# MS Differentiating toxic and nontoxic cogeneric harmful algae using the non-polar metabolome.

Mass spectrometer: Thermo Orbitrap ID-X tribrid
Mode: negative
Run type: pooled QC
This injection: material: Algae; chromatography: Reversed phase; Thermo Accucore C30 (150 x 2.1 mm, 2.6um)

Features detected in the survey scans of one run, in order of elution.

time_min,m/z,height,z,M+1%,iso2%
2.52,912.561,2.8e5,-,-,-
2.52,311.259,2.7e5,-,-,-
2.52,815.508,2.2e5,1,43,-
2.52,893.583,1.9e5,-,-,-
2.52,653.381,1.9e5,1,56,-
2.52,781.420,1.8e5,-,-,-
2.52,881.636,1.6e5,-,-,-
2.52,605.478,1.6e5,-,-,-
2.52,772.477,1.5e5,-,-,-
2.53,527.339,7.3e5,1,32,-
2.53,807.494,5.0e5,-,-,-
2.53,537.323,4.0e5,1,32,-
2.53,805.176,3.6e5,-,-,-
2.53,657.354,3.2e5,-,-,-
2.53,518.327,2.3e5,-,-,-
2.53,695.547,2.2e5,-,-,-
2.53,519.307,2.2e5,-,-,-
2.53,525.254,2.1e5,-,-,-
2.53,962.636,2.0e5,1,90,-
2.53,789.492,1.9e5,-,-,-
2.53,581.515,1.9e5,-,-,-
2.53,521.328,1.7e5,-,-,-
2.53,666.503,1.5e5,-,-,-
2.53,1665.958,1.4e5,-,-,-
2.53,777.589,1.3e5,-,-,-
2.53,679.442,1.3e5,-,-,-
2.53,488.266,6.2e5,1,30,-
2.53,517.310,6.0e5,-,-,-
2.53,1075.560,4.9e5,1,77,-
2.53,651.520,4.2e5,1,42,-
2.53,772.454,3.8e5,1,58,-
2.53,772.501,3.0e5,-,-,-
2.53,744.454,2.6e5,-,-,-
2.53,865.543,2.4e5,-,-,-
2.53,299.099,2.4e5,-,-,-
2.53,669.531,2.0e5,-,-,-
2.53,555.329,2.0e5,-,-,-
2.53,736.454,1.9e5,1,76,-
2.53,293.176,1.8e5,-,-,-
2.53,898.606,1.7e5,-,-,-
2.53,367.321,1.6e5,-,-,-
2.53,684.506,1.3e5,-,-,-
2.54,727.418,5.4e5,1,39,-
2.54,876.585,4.8e5,-,-,-
2.54,951.553,4.7e5,1,72,61
2.54,855.595,3.7e5,1,51,-
2.54,655.443,3.3e5,-,-,-
2.54,819.490,3.2e5,1,59,-
2.54,805.478,3.0e5,1,62,-
2.54,961.582,3.0e5,1,58,-
2.54,553.483,3.0e5,-,-,-
2.54,681.458,2.9e5,1,44,-
2.54,1137.586,2.6e5,-,-,-
2.54,874.569,2.3e5,-,-,-
2.54,841.532,2.1e5,-,-,-
2.54,671.391,1.9e5,-,-,-
2.54,668.425,1.7e5,-,-,-
2.54,492.415,1.7e5,-,-,-
2.54,684.477,1.4e5,-,-,-
2.54,934.596,1.3e5,-,-,-
2.54,651.446,1.3e5,-,-,-
2.55,839.564,7.9e5,1,47,-
2.55,606.440,3.4e5,-,-,-
2.55,1029.570,2.3e5,-,-,-
2.55,641.107,1.8e5,-,-,-
2.55,917.542,1.5e5,-,-,-
2.56,499.365,6.5e5,1,33,-
2.56,521.459,4.1e5,1,38,-
2.56,949.517,3.9e5,-,-,-
2.56,961.518,2.4e5,1,79,-
2.56,345.104,1.6e5,-,-,-
2.57,650.464,4.9e5,1,41,-
2.57,491.411,3.6e5,-,-,-
2.57,684.451,2.1e5,-,-,-
2.57,629.380,1.5e5,-,-,-
2.57,729.459,1.5e5,-,-,-
2.57,731.474,1.5e5,-,-,-
2.57,895.548,1.3e5,-,-,-
2.57,911.586,1.3e5,-,-,-
2.58,437.364,8.2e5,1,28,-
2.58,479.411,7.1e5,1,36,-
2.58,595.494,6.6e5,-,-,-
2.58,523.474,3.4e5,1,43,-
2.58,715.162,3.3e5,1,35,-
2.58,1087.495,3.2e5,1,63,-
2.58,609.400,1.9e5,-,-,-
2.58,705.458,1.8e5,-,-,-
2.58,556.466,1.7e5,-,-,-
2.58,613.386,1.7e5,-,-,-
2.58,529.366,1.6e5,-,-,-
2.58,677.536,1.4e5,-,-,-
2.58,593.515,1.4e5,-,-,-
2.58,919.547,1.3e5,-,-,-
2.59,811.521,5.5e5,-,-,-
2.59,869.575,3.5e5,-,-,-
2.59,1856.030,3.4e5,1,94,-
2.59,669.437,2.2e5,-,-,-
2.59,611.525,1.8e5,-,-,-
2.59,693.437,1.7e5,-,-,-
2.59,550.457,1.7e5,-,-,-
